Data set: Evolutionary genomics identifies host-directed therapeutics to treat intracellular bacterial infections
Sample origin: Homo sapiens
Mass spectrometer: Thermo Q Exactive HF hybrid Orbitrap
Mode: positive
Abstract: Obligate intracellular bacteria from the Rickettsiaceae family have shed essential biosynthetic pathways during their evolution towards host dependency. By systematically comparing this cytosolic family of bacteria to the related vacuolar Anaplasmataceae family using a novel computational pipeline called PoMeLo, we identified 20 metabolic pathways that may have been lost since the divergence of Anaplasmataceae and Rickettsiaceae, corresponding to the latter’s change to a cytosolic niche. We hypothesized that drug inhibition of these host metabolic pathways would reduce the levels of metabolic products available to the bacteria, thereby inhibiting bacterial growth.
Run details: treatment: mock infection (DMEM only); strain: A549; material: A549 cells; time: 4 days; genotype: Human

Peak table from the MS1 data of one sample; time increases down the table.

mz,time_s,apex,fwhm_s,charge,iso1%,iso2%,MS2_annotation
90.977,450,2.1e8,7,-,-,-,
64.016,451,5.9e7,2,-,-,-,
64.016,452,6.0e7,2,-,-,-,
236.071,452,8.4e6,32,1,11,-,
90.977,454,2.1e8,5,-,-,-,
64.016,454,5.5e7,2,-,-,-,
132.003,454,3.4e6,13,-,-,-,
64.016,455,6.1e7,4,-,-,-,
397.165,455,2.2e7,3,1,17,4,
206.040,456,8.2e6,5,1,8,-,
162.076,457,1.2e7,5,1,7,-,Glutamic acid gamma methyl ester; C6H11NO4 [M+H]+
246.095,458,1.8e7,5,-,-,-,
158.964,460,7.3e7,3,-,-,-,
64.016,460,5.1e7,4,-,-,-,
203.223,460,5.9e6,23,1,10,-,Spermine; C10H26N4 [M+H]+
189.134,462,7.1e6,7,1,8,-,C7H17N4O2+
64.016,463,4.0e7,2,-,-,-,
158.964,464,6.8e7,2,-,-,-,
64.016,464,5.4e7,5,-,-,-,
90.977,467,1.6e8,9,-,-,-,
158.964,469,6.4e7,5,-,-,-,
64.016,469,4.7e7,3,-,-,-,
116.071,470,1.3e7,10,1,6,-,
118.086,470,3.9e6,18,-,-,-,
160.034,471,3.5e6,9,1,7,-,
158.964,472,6.3e7,2,-,-,-,
162.112,472,9.2e7,9,1,7,-,C7H16NO3+
205.068,472,1.3e7,7,1,8,1,
90.977,472,1.8e8,5,-,-,-,
64.016,472,5.5e7,5,-,-,-,
165.131,472,1.4e7,9,1,8,-,
184.094,472,8.8e6,7,1,7,-,
118.065,474,3.2e6,9,-,-,-,
122.081,478,5.4e6,4,1,4,-,
175.108,478,3.4e6,3,1,7,1,
201.016,479,3.1e6,5,-,-,-,C4H10O7P+
239.106,481,2.0e7,2,1,9,5,C8H19N2O4S+
261.088,481,7.5e6,2,1,8,4,C8H18N2O4S [M+Na]+
90.055,482,1.9e7,2,-,-,-,C3H8NO2+
219.134,482,3.8e6,4,1,11,-,C9H19N2O4+
118.065,483,4.9e6,15,-,-,-,
154.059,484,2.6e7,3,1,5,-,
132.077,484,4.0e8,3,1,0,-,C4H10N3O2+
90.055,484,7.2e7,2,-,-,-,C3H8NO2+
133.080,484,1.8e7,3,1,1,-,
263.146,484,1.2e7,2,1,9,-,C8H19N6O4+
136.048,484,8.0e6,3,1,4,-,
133.074,484,4.2e6,3,-,-,-,
110.027,484,3.6e6,3,-,-,-,
93.074,485,2.6e8,1,1,4,1,
91.058,485,3.4e6,4,1,14,26,
335.095,486,8.0e6,3,1,12,3,
137.038,486,5.5e6,5,1,5,-,
93.074,487,2.9e8,3,-,-,-,
269.161,488,4.2e6,4,1,13,-,
305.098,489,4.7e6,2,1,11,5,
118.061,492,5.6e6,4,-,-,-,
239.100,493,4.3e6,5,1,10,-,C9H16N2NaO4+
129.066,493,1.7e7,3,1,6,1,C5H9N2O2+
203.175,494,8.5e6,3,1,11,-,C10H23N2O2+
217.118,494,2.4e7,3,1,11,1,C9H17N2O4+
74.060,495,5.1e6,2,1,3,-,
120.065,495,8.6e7,4,1,0,1,C4H10NO3+
102.055,495,1.2e7,4,1,5,-,
121.069,495,3.8e6,4,1,2,-,
335.095,495,3.3e6,3,1,12,-,
310.140,496,3.5e6,3,1,16,-,
173.092,496,4.4e7,3,1,8,-,
568.309,498,3.4e6,3,1,27,6,C25H42N7O8+
247.129,498,1.2e7,3,1,12,1,Val-Glu; C10H18N2O5 [M+H]+
233.113,500,5.3e6,3,1,10,-,
179.048,500,4.6e7,4,1,5,5,Cys-gly; C5H10N2O3S [M+H]+
161.092,500,2.0e7,3,1,6,1,
162.022,500,5.2e6,4,1,5,4,C5H8NO3S+
205.118,501,1.3e7,3,1,9,1,
76.039,501,1.3e7,2,-,-,-,
118.065,501,5.0e6,17,-,-,-,
161.128,502,2.7e7,3,1,8,-,C7H17N2O2+
132.077,502,1.1e7,4,-,-,-,C4H10N3O2+
144.102,502,5.4e6,4,1,7,-,
361.208,502,4.1e6,3,1,17,3,C15H29N4O6+
122.081,502,3.5e6,20,1,5,-,
76.039,503,2.0e7,4,1,2,1,
132.077,504,9.0e6,10,-,-,-,C4H10N3O2+
406.132,505,6.2e7,4,1,16,4,
384.150,505,1.1e7,3,1,17,3,Gal.beta.1-4GlcNAc; C14H25NO11 [M+H]+
401.176,505,3.5e6,3,1,18,4,
246.145,506,1.1e7,3,1,11,1,C10H20N3O4+
118.065,506,4.5e6,2,-,-,-,
317.182,508,4.1e6,3,1,13,2,C13H25N4O5+
245.113,509,2.9e7,3,1,11,1,
191.103,509,4.6e6,3,1,8,-,
375.198,510,6.9e6,4,1,15,2,C14H27N6O6+
118.065,511,4.7e6,4,-,-,-,
166.053,511,5.4e6,3,1,5,5,Methionine sulfoxide; C5H11NO3S [M+H]+
174.103,512,1.5e8,3,1,5,5,
196.085,512,1.9e7,3,1,5,4,
173.097,512,1.3e7,3,-,-,-,
347.199,512,6.8e6,3,1,11,10,
157.077,512,4.5e6,3,1,5,4,
152.108,513,1.5e8,2,-,-,-,
147.076,513,5.9e7,2,1,6,1,Glutamine; C5H10N2O3 [M+H]+
89.076,513,6.1e6,1,-,-,-,
231.098,513,3.3e6,2,-,-,-,C9H15N2O5+
169.058,514,3.1e6,3,1,8,-,
130.050,514,2.6e7,3,1,5,-,
151.101,514,1.7e7,3,1,7,10,
174.090,514,9.4e6,3,1,8,-,
135.081,515,7.5e7,4,1,5,1,
153.111,515,1.2e7,4,1,17,-,
134.075,515,1.1e7,3,-,-,-,
89.076,515,9.1e6,2,1,5,-,
88.069,515,7.2e6,3,-,-,-,
84.044,515,3.6e6,4,-,-,-,
64.526,516,8.5e6,2,-,-,-,
118.065,516,5.0e6,8,-,-,-,
258.110,516,9.5e8,4,1,9,1,C8H21NO6P+
280.092,516,3.5e7,3,1,9,1,
515.213,516,2.4e7,2,1,23,4,C16H41N2O12P2+
64.527,516,1.1e7,4,-,-,-,
104.107,516,8.3e6,4,-,-,-,C5H14NO+
537.194,516,5.5e6,2,1,16,-,C16H40N2NaO12P2+
259.107,516,3.3e6,4,-,-,-,
64.527,517,7.6e6,4,-,-,-,
152.108,517,1.1e8,2,-,-,-,
203.102,517,9.6e6,5,1,11,-,C8H15N2O4+
151.101,517,8.7e6,3,-,-,-,
106.050,517,4.6e6,2,-,-,-,
473.177,518,3.2e6,3,1,17,-,
322.077,519,7.0e7,3,1,12,3,C11H16NO10+
135.081,519,2.9e7,3,-,-,-,
106.050,519,1.1e7,3,1,3,-,
344.059,519,5.5e6,5,1,13,-,C11H15NNaO10+
601.161,519,3.0e6,3,1,23,-,
109.069,519,9.5e6,3,1,3,-,
244.129,520,2.5e7,4,1,12,-,
245.113,520,7.0e6,5,1,10,-,
219.097,520,4.5e6,3,1,9,-,
227.102,520,3.5e6,5,1,11,-,
191.103,521,5.8e6,3,1,8,-,
132.077,522,1.3e7,5,-,-,-,
349.117,522,4.4e6,4,1,12,5,C12H21N4O6S+
109.069,522,5.1e6,3,-,-,-,
133.061,523,2.4e7,3,1,4,1,
132.077,523,1.4e7,3,-,-,-,
158.027,524,3.9e6,24,-,-,-,
102.055,525,8.5e6,2,-,-,-,
385.129,525,1.3e7,4,1,14,5,S-adenosylhomocysteine; C14H20N6O5S [M+H]+
153.092,525,5.1e6,4,1,8,-,
151.079,525,9.5e7,3,1,1,2,
87.063,525,5.2e6,2,1,6,-,
152.083,525,4.9e6,4,-,-,-,
218.113,525,3.7e6,4,1,9,-,
105.074,525,2.9e6,3,-,-,-,
133.069,526,1.1e7,3,1,7,-,
148.060,526,3.7e8,4,1,6,1,glutamic acid; C5H9NO4 [M+H]+
130.050,526,5.3e7,4,1,0,1,
84.044,526,2.6e7,4,1,2,-,
102.055,526,1.0e7,4,1,6,-,
150.073,526,4.5e6,4,-,-,-,
332.147,527,6.6e6,3,1,13,-,
288.203,527,1.2e7,3,1,12,-,
269.161,528,3.2e6,5,1,14,-,
100.076,528,3.4e6,2,-,-,-,
118.065,529,5.2e6,9,-,-,-,
176.103,530,1.0e7,4,1,9,-,Citrulline; C6H13N3O3 [M+H]+
177.087,530,6.8e6,4,1,7,-,C6H13N2O4+
221.113,530,4.3e6,4,-,-,-,
159.076,530,3.4e6,4,1,7,-,
188.176,530,2.5e8,4,1,10,-,N1-Acetylspermidine; C9H21N3O [M+H]+
132.077,530,1.6e7,5,-,-,-,
171.149,530,7.7e6,4,1,9,-,C9H19N2O+
100.076,530,5.1e6,3,1,5,-,
230.113,531,7.7e6,3,-,-,-,
118.065,532,5.5e6,5,-,-,-,
216.063,533,1.2e7,5,1,6,2,
310.113,534,5.0e6,5,1,12,2,C11H20NO9+
288.203,534,8.3e6,3,1,13,1,
380.112,536,1.8e7,3,1,15,4,
219.097,536,8.9e6,4,1,9,-,
203.150,536,1.4e8,3,1,9,-,
290.134,538,5.5e6,3,1,12,-,
132.077,539,1.4e7,15,-,-,-,
118.065,539,4.7e6,5,-,-,-,
170.092,540,9.2e6,8,1,8,-,
173.021,540,3.7e6,4,1,4,-,
348.070,540,1.9e7,5,1,10,2,
308.091,542,3.6e8,3,1,11,4,
615.175,542,8.6e6,3,1,24,10,
330.073,542,3.9e6,5,1,12,-,
179.048,542,3.5e6,4,1,6,4,
77.023,542,3.0e6,3,-,-,-,
77.021,543,4.0e6,2,-,-,-,
231.097,545,1.7e7,3,1,10,1,
168.989,545,3.2e6,4,-,-,-,C3H6O6P+
325.043,546,1.1e7,3,1,10,-,
367.139,546,1.0e8,2,1,10,2,
170.058,546,1.1e7,2,1,6,-,
353.123,546,1.0e7,2,-,-,-,
206.055,546,6.8e6,2,-,-,-,
